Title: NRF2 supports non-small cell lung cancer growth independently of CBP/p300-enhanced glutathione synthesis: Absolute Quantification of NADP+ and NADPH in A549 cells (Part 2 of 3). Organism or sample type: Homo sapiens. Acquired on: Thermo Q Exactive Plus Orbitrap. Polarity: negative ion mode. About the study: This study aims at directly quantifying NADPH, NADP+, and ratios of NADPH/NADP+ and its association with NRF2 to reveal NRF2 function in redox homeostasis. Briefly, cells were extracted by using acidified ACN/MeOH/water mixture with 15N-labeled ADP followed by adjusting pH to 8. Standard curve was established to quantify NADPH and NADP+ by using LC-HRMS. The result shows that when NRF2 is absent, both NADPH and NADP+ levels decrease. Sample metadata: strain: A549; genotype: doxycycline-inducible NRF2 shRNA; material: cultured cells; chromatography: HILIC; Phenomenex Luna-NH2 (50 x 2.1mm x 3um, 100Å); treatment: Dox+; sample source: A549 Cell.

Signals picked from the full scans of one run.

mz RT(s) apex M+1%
554.015 37 3.1e5 -
613.156 37 3.1e5 -
304.984 37 2.8e5 -
703.513 37 2.3e5 -
843.518 37 2.2e5 -
68.783 37 1.7e5 -
328.078 37 1.2e6 -
225.062 37 9.2e5 -
703.012 37 6.4e5 -
574.087 37 6.2e5 -
616.997 37 5.3e5 -
656.090 37 4.1e5 -
620.967 37 3.0e5 -
447.036 37 2.7e5 -
365.032 37 2.1e5 -
606.076 38 1.6e6 20
410.081 38 1.3e6 19
492.084 38 1.0e6 -
627.977 38 7.1e5 -
635.015 38 5.3e5 -
394.053 38 4.5e5 -
814.989 38 3.3e5 -
661.970 38 3.1e5 -
222.997 38 2.6e5 -
482.061 38 2.3e5 -
257.047 38 2.2e5 -
694.990 38 2.2e5 -
230.047 38 1.3e6 -
688.078 38 9.5e5 28
223.005 38 7.5e5 -
148.044 38 6.6e5 -
285.086 38 6.4e5 -
770.082 38 6.3e5 -
704.077 38 4.5e5 -
312.050 38 4.3e5 -
680.958 38 3.8e5 -
182.044 38 3.6e5 -
510.057 38 3.2e5 -
116.051 38 3.0e5 -
428.052 38 2.5e5 -
400.058 38 2.3e5 -
630.035 38 2.2e5 -
346.050 38 2.1e5 -
203.083 38 1.2e6 -
540.066 38 1.0e6 -
662.062 38 8.4e5 -
622.069 38 6.9e5 -
778.994 38 6.2e5 -
744.067 38 5.2e5 -
476.056 38 4.9e5 -
443.072 38 4.8e5 -
583.119 38 4.6e5 -
157.037 38 3.9e5 -
279.066 38 3.7e5 -
786.079 38 2.4e5 -
665.123 38 2.3e5 -
368.977 38 1.6e5 -
65.015 38 1.8e6 -
458.063 38 1.8e6 -
294.057 38 1.6e6 -
376.061 38 1.6e6 -
141.035 38 9.9e5 -
108.007 38 5.9e5 -
326.141 38 5.6e5 -
244.138 38 5.2e5 -
268.104 38 3.9e5 -
223.038 38 3.8e5 -
198.039 38 2.8e5 -
702.976 38 2.4e5 -
456.046 39 2.0e5 -
580.059 39 1.4e6 -
337.111 39 9.1e5 -
501.118 39 6.8e5 -
293.176 39 5.5e5 -
115.060 39 4.8e5 -
653.989 39 4.4e5 -
566.044 39 3.0e5 -
623.982 39 4.8e5 -
375.179 39 3.0e5 -
141.042 39 2.9e5 -
128.035 39 2.5e5 -
596.034 39 2.3e5 -
672.971 40 1.6e6 -
508.965 40 1.4e6 -
157.124 40 1.2e6 -
754.973 40 1.0e6 -
637.081 40 1.0e6 -
135.971 40 8.9e5 -
813.015 40 8.6e5 -
194.989 40 8.2e5 -
716.997 40 7.5e5 -
401.266 40 7.4e5 -
402.038 40 6.8e5 -
419.114 40 6.5e5 -
719.085 40 6.4e5 -
836.978 40 6.2e5 -
688.945 40 5.2e5 -
484.041 40 4.8e5 -
168.067 40 4.5e5 -
140.993 40 4.2e5 -
432.027 40 4.2e5 -
607.000 40 3.5e5 -
538.976 40 2.5e5 -
658.959 40 2.4e5 -
524.997 40 1.5e6 -
664.984 40 1.3e6 -
634.994 40 1.2e6 -
426.961 40 9.7e5 -
413.054 40 9.6e5 -
571.052 40 9.1e5 -
653.055 40 6.4e5 -
746.986 40 6.4e5 -
642.994 40 6.3e5 -
320.034 40 6.3e5 -
528.367 40 6.1e5 -
238.031 40 5.0e5 -
148.008 40 4.5e5 -
495.057 40 4.4e5 -
514.030 40 4.0e5 -
511.027 40 4.0e5 -
283.029 40 3.6e5 -
350.024 40 3.6e5 -
389.116 40 3.6e5 -
471.119 40 3.4e5 -
770.948 40 3.2e5 -
456.973 40 2.4e5 -
174.089 40 2.3e5 -
479.990 40 1.9e5 -
489.049 40 1.6e6 15
129.056 40 1.4e6 -
407.046 40 1.4e6 -
560.992 40 8.2e5 -
459.059 40 5.4e5 -
540.970 40 4.3e5 -
524.939 40 4.2e5 -
541.062 40 3.4e5 -
256.092 40 3.2e5 -
467.058 40 2.7e5 -
337.975 40 2.7e5 -
549.061 40 2.6e5 -
395.116 40 2.5e5 -
268.020 40 2.0e5 -
229.044 40 1.9e5 -
375.065 40 1.5e5 -
156.028 41 1.4e6 -
126.996 41 3.2e5 -
174.108 41 2.7e5 -
464.971 41 2.3e5 -
435.089 41 2.0e5 -
623.067 41 1.8e5 -
211.059 41 7.6e5 -
303.052 41 4.5e5 -
354.023 41 4.2e5 -
186.018 41 2.9e5 -
167.044 41 1.8e6 8
478.987 41 1.5e6 -
249.047 41 1.4e6 -
325.042 41 1.3e6 -
396.983 41 1.2e6 -
331.050 41 9.3e5 -
254.968 41 7.5e5 -
272.019 41 5.9e5 -
282.057 41 5.7e5 -
184.059 41 5.7e5 -
606.942 41 5.6e5 -
366.994 41 5.2e5 -
347.024 41 4.0e5 -
404.959 41 3.9e5 -
338.969 41 3.5e5 -
505.023 41 3.4e5 -
293.063 41 2.9e5 -
475.033 41 2.7e5 -
325.126 41 2.6e5 -
446.064 41 2.6e5 -
364.061 41 2.6e5 -
344.073 41 2.1e5 -
538.999 41 1.4e5 -
108.013 41 1.0e6 -
303.988 41 7.6e5 -
300.010 41 7.4e5 -
458.967 41 5.6e5 -
385.055 41 3.7e5 -
346.974 41 2.9e5 -
632.000 41 2.7e5 -
307.985 41 2.7e5 -
425.292 41 2.4e5 -
374.062 41 2.2e5 -
101.072 41 1.9e5 -
356.104 41 1.9e5 -
370.017 42 1.8e6 -
313.113 42 1.7e6 -
452.020 42 1.5e6 15
284.991 42 9.4e5 -
131.083 42 8.4e5 -
467.994 42 7.2e5 -
534.024 42 5.6e5 -
549.998 42 4.1e5 -
322.956 42 3.9e5 -
243.030 42 3.4e5 -
356.001 42 3.3e5 -
